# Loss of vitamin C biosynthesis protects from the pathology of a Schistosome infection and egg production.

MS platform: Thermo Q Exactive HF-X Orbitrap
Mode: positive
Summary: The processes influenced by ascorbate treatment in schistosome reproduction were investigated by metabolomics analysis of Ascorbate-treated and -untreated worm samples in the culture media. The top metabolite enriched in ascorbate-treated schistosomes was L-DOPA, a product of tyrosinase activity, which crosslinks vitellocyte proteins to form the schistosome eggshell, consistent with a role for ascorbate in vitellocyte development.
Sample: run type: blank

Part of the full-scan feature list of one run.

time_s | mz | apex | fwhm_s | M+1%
235 | 115.086 | 2.2e5 | 5 | -
236 | 132.101 | 8.3e5 | 11 | -
236 | 203.138 | 1.7e5 | 15 | -
236 | 246.169 | 1.0e5 | 19 | 18
237 | 136.061 | 3.2e5 | 8 | -
237 | 210.138 | 6.4e4 | 7 | -
237 | 397.207 | 6.2e4 | 14 | -
237 | 172.094 | 5.5e4 | 8 | -
238 | 651.794 | 1.1e5 | 19 | -
240 | 88.076 | 1.5e6 | 19 | -
240 | 692.821 | 4.9e4 | 14 | -
241 | 250.032 | 7.3e4 | 19 | -
242 | 136.061 | 4.0e5 | 14 | -
242 | 210.073 | 1.0e5 | 6 | -
242 | 139.050 | 7.7e4 | 21 | -
242 | 134.114 | 7.7e4 | 5 | -
242 | 210.128 | 6.4e4 | 5 | -
242 | 134.088 | 5.6e4 | 8 | -
242 | 127.123 | 5.5e4 | 15 | -
243 | 345.133 | 5.9e4 | 23 | -
245 | 104.107 | 8.3e5 | 14 | -
247 | 134.120 | 9.2e4 | 7 | -
247 | 134.089 | 7.0e4 | 6 | -
248 | 377.144 | 7.4e4 | 23 | -
249 | 254.159 | 7.4e5 | 16 | -
249 | 210.082 | 2.6e5 | 8 | -
249 | 194.117 | 1.4e5 | 6 | -
249 | 131.117 | 1.3e5 | 22 | -
249 | 234.150 | 1.2e5 | 12 | -
249 | 207.087 | 1.1e5 | 12 | -
249 | 176.139 | 9.2e4 | 22 | -
249 | 107.060 | 7.6e4 | 21 | -
249 | 162.112 | 6.3e4 | 7 | -
249 | 186.995 | 5.9e4 | 16 | -
249 | 245.135 | 5.1e4 | 7 | -
250 | 233.149 | 2.2e5 | 16 | -
250 | 118.089 | 6.9e4 | 10 | -
251 | 166.086 | 8.1e5 | 5 | -
251 | 210.084 | 2.1e5 | 14 | -
251 | 170.117 | 1.6e5 | 13 | -
